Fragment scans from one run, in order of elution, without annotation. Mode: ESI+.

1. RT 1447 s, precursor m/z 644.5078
**+, <10%** 117.0918	134.0890	137.0093	175.0980	178.1145	221.1387	222.1403	239.1510	309.1902	310.1986	327.2058	371.2253	416.2596	450.6723	496.3640	504.8372
**++, 10-50%** 177.1122	265.1636	415.2537	460.2820
**+++, >50%** 133.0852	459.2798

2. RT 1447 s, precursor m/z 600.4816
**+, <10%** 118.0971	135.0883	142.0079	169.1908	213.1450	273.9520	285.2433	309.1569	320.2616	355.1910	410.8148	426.7598	436.7847	438.6729	452.7500	464.7790
**++, 10-50%** 177.1112	327.2007	371.2322	416.2579
**+++, >50%** 133.0855	415.2547

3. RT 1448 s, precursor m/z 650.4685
**++, 10-50%** 177.1084	202.8928	254.9395	297.0198	316.9700	319.9788	321.2215	326.2466	366.8922	400.7297	412.7852	431.6883	448.7260	485.0598	492.6874	637.5373	648.2633
**+++, >50%** 224.2006	318.7675	358.9818	403.1692	604.5380

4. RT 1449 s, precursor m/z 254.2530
**++, 10-50%** 95.0847	97.0640	98.1102	105.0690	106.0716	107.0844	109.0987	114.0914	127.0632	128.0617	131.0860	135.1159	136.1196	147.1196	151.1469	156.1756	156.8925	183.1023	212.2366
**+++, >50%** 93.0698	111.0785	121.1016

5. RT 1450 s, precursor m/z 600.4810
**+, <10%** 118.0941	173.0099	178.1142	221.1408	222.1477	239.1470	252.8912	265.1647	283.1778	327.2016	347.9875	351.2967	353.2143	371.1629	371.2284	462.7549	537.0466
**++, 10-50%** 134.0881	416.2579
**+++, >50%** 133.0851	177.1118	415.2527

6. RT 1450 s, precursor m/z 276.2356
**++, 10-50%** 121.0303	121.0862	127.0252	134.0489	134.0702	135.0010	136.9761	144.8889	146.9607	147.0338	149.1299	156.0880	170.9595	185.8809	188.1186	189.9201	198.9138	204.0105	208.9474	253.8675	258.1012
**+++, >50%** 149.0230

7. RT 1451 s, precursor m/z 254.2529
**++, 10-50%** 97.1009	98.0661	100.0761	105.0725	109.1007	111.1172	114.0896	114.1261	123.1161	125.0968	128.1056	137.1381	149.1328	212.2379
**+++, >50%** 91.0534	93.0693	95.0869	97.0634	107.0848	111.0804	121.1016	135.1166

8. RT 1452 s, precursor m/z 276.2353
**++, 10-50%** 100.9695	105.0720	112.9915	113.9636	125.0969	132.9614	133.9288	139.9847	140.0664	144.0938	156.8900	167.8733	169.0326	179.9264	184.8842	193.1253	209.8892	213.8985	228.8906	237.8998	260.8907
**+++, >50%** 149.0229

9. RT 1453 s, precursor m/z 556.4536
**+, <10%** 89.0580	117.0882	134.0888	135.0909	178.1129	219.1215	221.1371	239.1504	265.1639	283.1791	305.2459	307.2585	309.1938	327.1990	353.2152	361.2159	371.2767	372.2309	458.2539
**++, 10-50%** 177.1115
**+++, >50%** 133.0858	371.2267

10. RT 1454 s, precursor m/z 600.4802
**+, <10%** 135.0906	178.1173	221.1388	223.1509	225.8992	265.1678	284.1885	300.9185	309.1899	327.2010	333.0620	392.8846	397.2330	417.2563	449.0783	536.1652
**++, 10-50%** 134.0891	177.1117	371.2252	416.2568
**+++, >50%** 133.0856	415.2538

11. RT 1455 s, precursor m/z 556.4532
**+, <10%** 109.0269	117.0896	134.0887	139.0356	221.1400	239.1496	249.1451	265.1643	283.1841	327.2005	345.2586	368.7289	371.4237	373.2358
**++, 10-50%** 177.1124	371.2293	372.2342
**+++, >50%** 133.0853

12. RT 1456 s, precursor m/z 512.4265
**+, <10%** 89.0580	90.0648	144.0801	178.1151	195.1243	221.1418	239.1490	242.9855	265.1621	283.1789	284.1858	285.8962	301.2167	314.7252	324.7858	327.2461	334.6852
**++, 10-50%** 134.0878	177.1122	327.2018	328.2021
**+++, >50%** 133.0859

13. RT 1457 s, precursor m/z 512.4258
**+, <10%** 134.0893	135.0933	151.0952	178.1136	196.1280	221.1370	239.1475	283.1766	284.1787	285.1797	329.1997	385.2475	387.1515
**++, 10-50%** 177.1120	327.2027	328.2038
**+++, >50%** 133.0857

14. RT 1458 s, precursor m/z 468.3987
**+, <10%** 176.9391	178.1136	191.9152	195.1242	198.9553	210.8591	225.8627	263.9221	304.1057	304.9146	313.0113	331.7922	358.9356	397.1573	401.1154	405.1552	429.2669
**++, 10-50%** 134.0897	177.1115	239.1450	283.1737
**+++, >50%** 133.0851

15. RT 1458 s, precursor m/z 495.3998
**++, 10-50%** 116.0589	116.9844	134.0880	177.1121	197.1887	213.0531	249.1199	258.1660	268.8710	270.8442	360.7033	369.2540	375.2953	389.0621	396.7395	397.2433	415.2596	429.3231	455.5270	477.8195
**+++, >50%** 133.0857	387.2617

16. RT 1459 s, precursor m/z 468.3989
**+, <10%** 89.0598	107.0719	132.0712	134.0898	140.0680	147.1199	151.0966	152.0959	178.1149	211.1479	237.0541	239.1491	260.8801	284.1754	328.1851	331.0797	352.8749	413.1814
**++, 10-50%** 177.1122	195.1227	283.1752
**+++, >50%** 133.0856

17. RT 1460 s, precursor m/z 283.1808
**++, 10-50%** 94.9660	96.9349	97.1011	102.0909	109.0600	121.1010	125.1311	127.0718	131.0000	132.8905	147.1268	148.0027	149.0576	165.9616	171.0813	194.9481	200.9820	201.0610	202.8960	243.2528	247.1550
**+++, >50%** 242.2471

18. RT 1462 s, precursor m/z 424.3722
**+, <10%** 100.0152	151.1031	155.0026	156.9964	185.0338	221.0861	307.1182	311.8738	351.1331	383.2408	387.2589	401.1696	422.2761
**++, 10-50%** 123.9891	134.0901	149.0472	174.8526	179.1232	195.1231	239.1482	405.1605
**+++, >50%** 133.0873

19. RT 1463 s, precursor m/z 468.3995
**+, <10%** 101.0025	134.0910	146.9673	151.0966	166.9485	195.1256	204.8884	224.8555	261.8448	284.1773	297.1340	345.8741	355.0042	366.7385	373.2614	401.1048	402.2616	411.1321
**++, 10-50%** 177.1114	239.1472	283.1724
**+++, >50%** 133.0860

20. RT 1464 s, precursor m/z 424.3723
**+, <10%** 151.0224	151.0953	167.0533	192.8493	208.8573	238.0614	240.1507	247.9016	276.1186	309.1345	312.1878	332.2106	365.1882	390.1505	404.0562	404.7819	407.2740
**++, 10-50%** 134.0866	177.1101	195.1248	239.1482
**+++, >50%** 133.0862

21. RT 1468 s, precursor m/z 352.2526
**++, 10-50%** 109.1022	121.1011	144.9301	145.9442	148.8635	164.9849	166.9777	183.2069	188.9125	191.8604	200.8966	208.1467	211.9411	221.1481	234.9086	236.8681	250.0357	290.1589	298.2031
**+++, >50%** 97.0491	99.0628	113.0797

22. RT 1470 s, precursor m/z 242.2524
**+, <10%** 115.9009	184.9771
**++, 10-50%** 91.0536	95.0846	102.0328	107.0853	109.1025	119.0848	119.9578	124.1163	130.1261	132.9400	132.9636	142.1249	142.9368	142.9594	152.0596	156.8916	163.0256	189.0496	196.8362
**+++, >50%** 102.0901

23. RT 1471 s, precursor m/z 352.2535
**++, 10-50%** 97.0446	99.0812	101.0414	107.0502	107.0891	111.0626	131.0540	147.0838	150.1042	213.0658	215.0427	221.8751	246.0860	248.1677	264.1320	268.8333	285.1885	297.0613	320.7283	350.2850
**+++, >50%** 99.0615	113.0774

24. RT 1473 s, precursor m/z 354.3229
**++, 10-50%** 95.0300	97.0467	115.0564	116.0532	138.1260	149.0957	153.0162	157.8895	173.1295	175.9571	184.9570	209.8914	215.1749	227.9297	233.8941	266.1491	281.8594	340.2616
**+++, >50%** 97.1004	99.0616	101.0415	113.0773

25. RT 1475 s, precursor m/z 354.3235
**++, 10-50%** 97.0265	97.0463	100.9729	101.0434	112.1141	121.0678	125.9357	127.0026	140.0688	143.0912	152.9447	163.9610	173.0828	185.0255	185.1749	199.8651	267.1606	289.1621	299.0020	299.0423
**+++, >50%** 99.0617	113.0777

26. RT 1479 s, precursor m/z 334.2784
**++, 10-50%** 114.9557	131.0004	133.1000	140.8988	265.1822	290.8730
**+++, >50%** 105.0335	109.0759	115.9547	169.0530	169.8683	185.0253	197.1084	232.0918	236.9020	252.0053	256.8819	269.8433	284.1470	290.1629	293.1703	308.8958

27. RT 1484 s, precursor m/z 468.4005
**++, 10-50%** 113.0943	121.0299	121.1007	153.0193	177.1140	220.8595	263.0435	271.1104	282.1320	283.1742	284.1764	295.8243	299.7794	312.2949	321.2026	327.0901	366.7600	368.7194	396.8212	412.7246	426.0160
**+++, >50%** 133.0853

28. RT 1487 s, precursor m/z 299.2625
**++, 10-50%** 95.0960	101.0412	101.0616	109.1005	111.1160	116.0550	117.0896	123.1174	133.0677	135.1145	154.0176	176.8560	196.9804	205.8797	211.1062	241.0847	242.2661	243.0949	249.0568	269.9926	271.1352
**+++, >50%** 103.0751

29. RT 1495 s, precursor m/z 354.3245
**++, 10-50%** 99.0259	99.0626	100.0723	101.0416	103.0557	111.0606	113.0774	114.0759	115.0591	131.0887	139.0349	140.9142	158.9258	178.9094	194.9091	223.8308	240.0879	247.0497	309.8994	314.2082	324.3243
**+++, >50%** 97.0460

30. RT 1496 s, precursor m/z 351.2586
**++, 10-50%** 95.0133	97.0454	101.9492	125.9855	130.0788	136.9481	139.0057	149.8650	167.0368	167.0863	212.1444	218.8663	232.0539	232.9406	283.0584	291.0506	292.9758	297.1273	321.1557
**+++, >50%** 99.0635	113.0789	131.0905

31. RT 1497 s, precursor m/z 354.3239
**++, 10-50%** 98.0440	99.0607	101.0414	111.1167	113.0832	152.9429	168.0481	183.8491	203.8956	229.9688	242.9135	250.8861	251.2259	254.8639	263.8834	270.8924	274.8680	275.1377	280.0096	337.1997
**+++, >50%** 97.0476	116.0524

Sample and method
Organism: Tinospora crispa
Acquired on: maXis
Run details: method: maXis QTOF, LC-MS/MS; material: stem extract
Study: Tinospora crispa stem
